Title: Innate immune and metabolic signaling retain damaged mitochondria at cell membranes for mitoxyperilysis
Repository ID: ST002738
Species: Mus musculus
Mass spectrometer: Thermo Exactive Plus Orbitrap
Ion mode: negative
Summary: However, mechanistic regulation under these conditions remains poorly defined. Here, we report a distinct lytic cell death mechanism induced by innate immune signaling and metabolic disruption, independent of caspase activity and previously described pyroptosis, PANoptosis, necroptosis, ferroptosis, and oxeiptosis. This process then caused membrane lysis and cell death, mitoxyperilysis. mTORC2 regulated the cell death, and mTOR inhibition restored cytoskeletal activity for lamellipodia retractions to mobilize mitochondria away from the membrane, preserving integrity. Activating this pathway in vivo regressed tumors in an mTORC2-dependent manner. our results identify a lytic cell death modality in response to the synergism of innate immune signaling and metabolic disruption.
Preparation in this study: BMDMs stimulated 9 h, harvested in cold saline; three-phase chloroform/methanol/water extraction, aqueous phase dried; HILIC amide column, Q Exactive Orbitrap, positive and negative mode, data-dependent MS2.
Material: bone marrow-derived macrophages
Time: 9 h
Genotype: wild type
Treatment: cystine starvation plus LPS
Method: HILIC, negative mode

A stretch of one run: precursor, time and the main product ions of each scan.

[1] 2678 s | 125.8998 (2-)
{71.469, 0.5}
{125.900, 100.0}

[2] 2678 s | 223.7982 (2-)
{123.902, 100.0}
{125.900, 90.8}
{223.798, 27.0}

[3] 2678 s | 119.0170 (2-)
{60.975, 4.1}
{76.970, 38.8}
{94.981, 13.9}
{101.006, 3.8}
{117.001, 2.6}
{119.017, 100.0}

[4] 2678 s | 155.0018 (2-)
{51.573, 12.5}
{57.975, 27.0}
{59.013, 23.1}
{66.037, 12.7}
{81.316, 14.4}
{91.890, 14.1}
{103.417, 15.1}
{111.046, 16.8}
{113.061, 31.7}
{137.061, 20.7}
{138.367, 15.2}
{139.892, 100.0}
{140.377, 15.7}
{151.055, 14.9}

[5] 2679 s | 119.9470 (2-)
{61.988, 100.0}

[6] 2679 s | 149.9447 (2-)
{105.955, 100.0}
{133.016, 8.1}
{149.945, 4.2}

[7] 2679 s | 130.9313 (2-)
{59.013, 2.2}
{59.297, 2.2}
{66.668, 2.1}
{67.144, 2.2}
{71.765, 2.2}
{72.993, 2.2}
{75.018, 2.3}
{75.866, 2.2}
{87.045, 17.1}
{88.414, 2.0}
{106.865, 2.3}
{118.549, 2.4}
{121.816, 2.2}
{130.931, 100.0}

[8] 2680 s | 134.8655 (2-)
{134.865, 100.0}
{135.031, 0.8}
{135.045, 1.2}
{135.051, 0.6}

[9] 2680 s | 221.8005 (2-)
{123.902, 100.0}
{221.801, 14.2}

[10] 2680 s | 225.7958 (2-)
{123.902, 27.6}
{125.900, 100.0}
{127.897, 28.9}
{225.796, 23.1}

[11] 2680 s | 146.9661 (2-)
{61.988, 100.0}

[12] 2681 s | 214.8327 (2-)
{114.936, 100.0}
{116.935, 54.2}
{123.902, 19.0}
{125.900, 24.0}
{214.833, 19.2}

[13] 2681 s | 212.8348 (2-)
{114.936, 100.0}
{123.902, 31.8}
{212.835, 13.7}

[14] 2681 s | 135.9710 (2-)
{59.851, 0.9}
{61.711, 0.9}
{67.461, 0.8}
{73.290, 1.1}
{80.965, 7.5}
{85.348, 0.9}
{87.473, 0.9}
{88.762, 0.9}
{90.589, 0.9}
{92.051, 0.9}
{104.422, 0.9}
{105.961, 4.1}
{112.492, 1.2}
{135.971, 100.0}

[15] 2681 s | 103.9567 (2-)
{53.734, 1.9}
{57.022, 1.9}
{57.162, 1.9}
{58.275, 1.9}
{67.580, 2.1}
{73.775, 2.3}
{77.196, 2.7}
{79.925, 2.2}
{80.746, 1.9}
{103.957, 100.0}
{106.394, 2.2}
{111.413, 2.2}
{113.023, 2.1}
{114.106, 2.1}

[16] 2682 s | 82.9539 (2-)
{66.959, 5.9}
{82.954, 100.0}

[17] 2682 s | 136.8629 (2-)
{59.013, 12.0}
{92.977, 13.0}
{93.035, 2.2}
{94.981, 1.4}
{136.863, 100.0}

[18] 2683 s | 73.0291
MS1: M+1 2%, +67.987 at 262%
{61.071, 1.0}
{73.029, 100.0}

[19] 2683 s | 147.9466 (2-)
{103.957, 100.0}
{147.947, 4.5}

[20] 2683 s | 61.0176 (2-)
{60.993, 0.6}
{61.018, 100.0}
{61.988, 0.8}

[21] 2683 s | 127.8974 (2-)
{58.029, 1.2}
{58.908, 0.7}
{73.184, 0.7}
{80.710, 0.7}
{86.025, 3.2}
{90.836, 0.6}
{96.138, 0.7}
{100.040, 1.2}
{108.230, 0.7}
{124.082, 0.7}
{127.897, 100.0}
{134.864, 0.7}
{135.099, 0.7}
{138.252, 0.7}

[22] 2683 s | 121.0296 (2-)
{61.158, 1.2}
{73.895, 1.0}
{78.967, 2.3}
{91.633, 1.6}
{93.035, 4.4}
{95.823, 1.0}
{96.977, 1.1}
{102.194, 1.0}
{106.478, 1.1}
{107.701, 1.0}
{111.667, 1.1}
{121.030, 100.0}
{123.520, 1.1}
{136.977, 1.3}

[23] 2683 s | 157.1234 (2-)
{57.975, 8.4}
{59.013, 7.1}
{97.066, 6.5}
{112.922, 81.6}
{139.077, 3.7}
{157.123, 100.0}

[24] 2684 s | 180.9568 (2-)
{59.013, 39.3}
{92.977, 100.0}
{136.967, 67.5}

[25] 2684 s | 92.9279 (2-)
{55.267, 4.3}
{55.356, 3.5}
{59.311, 4.2}
{64.779, 4.4}
{65.093, 4.2}
{67.040, 4.5}
{69.884, 3.8}
{81.742, 4.2}
{89.693, 4.4}
{92.928, 100.0}
{101.214, 4.6}
{106.118, 5.1}

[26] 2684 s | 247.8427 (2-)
{103.957, 11.4}
{123.902, 78.7}
{125.900, 100.0}
{147.947, 8.2}
{149.945, 11.0}
{203.853, 26.3}

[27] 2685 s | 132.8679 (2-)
{63.598, 0.6}
{132.868, 100.0}

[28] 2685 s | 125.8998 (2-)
{125.900, 100.0}
{125.929, 2.4}

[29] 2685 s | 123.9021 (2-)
{123.902, 100.0}
{124.007, 0.6}

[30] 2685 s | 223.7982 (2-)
{123.902, 100.0}
{125.900, 85.4}
{223.798, 29.3}

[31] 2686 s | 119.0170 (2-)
{60.974, 2.3}
{61.988, 1.9}
{76.970, 37.6}
{94.981, 11.2}
{101.006, 4.0}
{117.001, 1.8}
{119.017, 100.0}
{137.027, 2.3}

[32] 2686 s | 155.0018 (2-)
{57.975, 16.1}
{59.013, 17.3}
{68.000, 15.0}
{85.924, 13.3}
{105.942, 13.3}
{110.794, 15.4}
{111.045, 21.6}
{111.082, 16.1}
{113.061, 29.9}
{123.689, 13.3}
{134.879, 14.9}
{137.061, 17.8}
{139.892, 100.0}
{153.413, 15.3}

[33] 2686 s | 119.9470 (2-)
{61.988, 100.0}

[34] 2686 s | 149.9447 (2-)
{105.955, 100.0}
{133.016, 7.0}
{149.945, 6.8}

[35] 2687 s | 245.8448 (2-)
{103.957, 9.0}
{123.902, 100.0}
{147.947, 6.5}
{201.855, 16.8}

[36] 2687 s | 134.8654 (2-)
{61.681, 0.5}
{134.865, 100.0}

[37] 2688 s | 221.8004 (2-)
{123.902, 100.0}
{221.801, 13.6}

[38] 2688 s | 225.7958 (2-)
{123.902, 26.1}
{125.900, 100.0}
{127.897, 28.7}
{225.796, 21.1}

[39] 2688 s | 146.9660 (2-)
{57.975, 4.1}
{61.988, 100.0}

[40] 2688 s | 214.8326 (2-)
{114.936, 100.0}
{116.935, 60.4}
{123.902, 15.1}
{125.900, 24.2}
{214.833, 20.7}

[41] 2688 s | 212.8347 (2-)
{114.936, 100.0}
{123.902, 30.0}
{212.835, 11.5}

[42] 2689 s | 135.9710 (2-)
{53.244, 0.9}
{57.289, 0.9}
{59.216, 0.9}
{60.757, 1.0}
{67.759, 0.9}
{80.965, 9.4}
{84.159, 1.0}
{91.634, 1.2}
{105.960, 4.2}
{109.866, 0.9}
{109.942, 1.2}
{130.483, 1.1}
{134.389, 1.0}
{135.971, 100.0}

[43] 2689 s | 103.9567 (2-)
{54.288, 2.0}
{55.845, 2.0}
{60.537, 1.9}
{62.481, 1.8}
{77.028, 2.3}
{81.653, 2.0}
{86.233, 2.1}
{88.933, 2.2}
{100.428, 2.4}
{103.957, 100.0}
{119.950, 2.1}

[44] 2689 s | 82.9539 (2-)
{66.959, 6.9}
{81.034, 0.6}
{82.954, 100.0}

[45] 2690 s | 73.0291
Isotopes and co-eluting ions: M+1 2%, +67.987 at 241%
{71.903, 0.7}
{72.993, 1.8}
{73.029, 100.0}

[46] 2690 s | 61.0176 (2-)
{60.993, 0.8}
{61.018, 100.0}
{61.988, 0.6}

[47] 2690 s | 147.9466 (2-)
{103.957, 100.0}
{147.947, 5.1}

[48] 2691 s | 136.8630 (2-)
{59.013, 11.7}
{92.977, 15.0}
{93.035, 2.3}
{94.980, 2.3}
{119.017, 0.8}
{136.863, 100.0}

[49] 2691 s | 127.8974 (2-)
{63.536, 0.7}
{64.288, 0.6}
{82.138, 0.6}
{86.025, 3.3}
{87.963, 0.6}
{101.679, 0.6}
{121.783, 0.7}
{127.897, 100.0}
{133.997, 0.7}
{138.669, 0.7}

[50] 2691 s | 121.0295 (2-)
{58.254, 0.8}
{61.727, 0.8}
{61.988, 1.6}
{75.722, 0.9}
{78.967, 2.2}
{83.625, 1.0}
{92.194, 1.0}
{93.034, 2.2}
{95.790, 0.9}
{108.896, 1.0}
{111.021, 0.9}
{111.917, 0.9}
{121.030, 100.0}
{132.317, 1.1}

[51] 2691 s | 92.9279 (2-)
{52.513, 3.0}
{59.207, 3.0}
{64.069, 3.0}
{64.219, 3.0}
{65.039, 4.0}
{68.343, 2.8}
{73.592, 3.8}
{92.928, 100.0}
{95.276, 2.9}
{110.011, 3.0}

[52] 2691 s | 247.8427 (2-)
{103.957, 10.9}
{123.902, 73.1}
{125.900, 100.0}
{147.947, 11.3}
{149.945, 7.6}
{203.853, 23.1}

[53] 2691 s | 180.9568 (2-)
{59.013, 32.9}
{92.977, 100.0}
{136.967, 57.1}

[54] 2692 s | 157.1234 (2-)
{57.975, 8.6}
{59.013, 7.4}
{97.066, 3.5}
{112.923, 78.9}
{139.077, 6.7}
{157.123, 100.0}

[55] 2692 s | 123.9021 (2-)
{123.902, 100.0}

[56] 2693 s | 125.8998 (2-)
{71.471, 0.7}
{125.900, 100.0}

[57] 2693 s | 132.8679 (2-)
{63.599, 0.6}
{132.868, 100.0}

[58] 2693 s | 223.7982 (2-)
{123.902, 100.0}
{125.900, 87.0}
{223.798, 25.1}

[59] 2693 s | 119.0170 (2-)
{60.975, 3.1}
{61.988, 2.9}
{76.970, 39.4}
{94.981, 12.3}
{101.006, 3.8}
{117.001, 2.3}
{119.017, 100.0}
{137.028, 2.1}

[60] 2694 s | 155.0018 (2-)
{56.085, 13.1}
{57.975, 23.8}
{59.013, 18.3}
{94.925, 15.4}
{95.050, 14.5}
{95.334, 12.9}
{97.579, 12.9}
{100.816, 13.7}
{113.061, 16.0}
{118.821, 12.2}
{139.892, 100.0}
{141.865, 15.0}
{162.290, 15.2}
{166.993, 12.7}

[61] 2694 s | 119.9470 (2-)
{61.988, 100.0}

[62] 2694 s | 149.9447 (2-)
{105.955, 100.0}
{133.016, 6.7}

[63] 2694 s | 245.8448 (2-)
{103.957, 5.5}
{123.902, 100.0}
{147.947, 6.7}
{201.855, 14.2}

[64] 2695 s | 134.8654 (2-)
{134.865, 100.0}
{135.032, 1.1}
{135.045, 1.3}

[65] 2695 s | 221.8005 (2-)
{123.902, 100.0}
{221.801, 15.5}

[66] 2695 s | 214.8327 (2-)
{114.936, 100.0}
{116.935, 57.3}
{123.902, 15.1}
{125.900, 24.0}
{214.833, 17.2}

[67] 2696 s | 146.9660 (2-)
{57.975, 4.6}
{61.988, 100.0}

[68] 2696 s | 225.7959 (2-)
{123.902, 25.1}
{125.900, 100.0}
{127.897, 28.6}
{225.796, 22.4}

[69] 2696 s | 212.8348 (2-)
{114.936, 100.0}
{123.902, 31.7}
{212.835, 13.0}

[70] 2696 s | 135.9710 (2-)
{52.262, 0.8}
{68.175, 0.9}
{69.885, 0.8}
{80.965, 9.3}
{86.303, 0.9}
{92.719, 0.8}
{105.961, 4.3}
{108.046, 1.9}
{109.942, 1.0}
{117.922, 0.9}
{126.209, 0.9}
{129.061, 0.9}
{135.971, 100.0}
{144.764, 1.0}

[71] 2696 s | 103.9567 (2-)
{50.625, 2.1}
{50.667, 2.1}
{52.428, 2.0}
{56.871, 1.6}
{60.558, 2.2}
{70.714, 2.0}
{73.374, 2.2}
{81.509, 2.0}
{84.422, 2.0}
{93.325, 2.2}
{93.617, 2.1}
{93.648, 1.9}
{94.003, 1.8}
{103.957, 100.0}

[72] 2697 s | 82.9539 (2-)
{66.959, 4.8}
{82.954, 100.0}

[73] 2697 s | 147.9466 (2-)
{103.957, 100.0}
{147.947, 4.6}

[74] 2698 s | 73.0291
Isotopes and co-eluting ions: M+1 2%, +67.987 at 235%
{55.050, 0.9}
{60.625, 1.1}
{62.219, 1.1}
{66.900, 1.0}
{73.029, 100.0}

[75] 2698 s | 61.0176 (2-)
{60.993, 0.6}
{61.018, 100.0}
{61.988, 1.1}

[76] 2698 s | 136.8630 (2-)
{59.013, 11.6}
{92.977, 13.9}
{93.034, 3.1}
{94.980, 0.8}
{136.863, 100.0}

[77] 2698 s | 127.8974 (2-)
{60.509, 0.6}
{62.835, 0.6}
{62.895, 0.6}
{66.607, 0.6}
{66.880, 0.6}
{68.596, 0.6}
{81.046, 0.5}
{86.024, 2.7}
{99.997, 0.6}
{100.040, 1.3}
{127.897, 100.0}
{137.060, 0.6}
{140.046, 0.6}
{146.143, 0.7}

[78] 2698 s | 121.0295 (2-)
{50.262, 1.0}
{61.988, 1.2}
{64.298, 0.9}
{70.908, 0.9}
{78.967, 1.6}
{81.850, 1.0}
{91.632, 1.0}
{91.634, 1.7}
{93.034, 1.5}
{96.977, 1.2}
{121.030, 100.0}

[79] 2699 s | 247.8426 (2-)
{103.957, 7.5}
{123.902, 74.1}
{125.900, 100.0}
{147.946, 16.8}
{149.945, 8.2}
{203.853, 30.1}

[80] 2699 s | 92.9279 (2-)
{55.861, 2.9}
{56.774, 4.1}
{59.099, 3.2}
{66.374, 3.4}
{66.795, 3.7}
{68.111, 3.5}
{69.809, 3.5}
{73.638, 3.2}
{73.705, 3.0}
{76.636, 3.3}
{84.535, 3.5}
{86.957, 3.3}
{92.928, 100.0}
{101.399, 3.6}

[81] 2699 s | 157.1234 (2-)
{57.975, 9.4}
{59.013, 7.0}
{112.923, 77.7}
{113.061, 7.1}
{113.097, 3.9}
{141.890, 3.7}
{142.891, 3.1}
{157.123, 100.0}

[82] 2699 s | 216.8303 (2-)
{114.936, 38.9}
{116.935, 100.0}
{125.900, 24.2}
{127.897, 15.1}
{216.831, 15.1}

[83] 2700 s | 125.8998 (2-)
{125.900, 100.0}
{125.929, 2.7}

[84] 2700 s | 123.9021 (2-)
{123.902, 100.0}
{124.007, 0.5}

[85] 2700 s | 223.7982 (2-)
{123.902, 100.0}
{125.900, 87.7}
{223.798, 27.1}
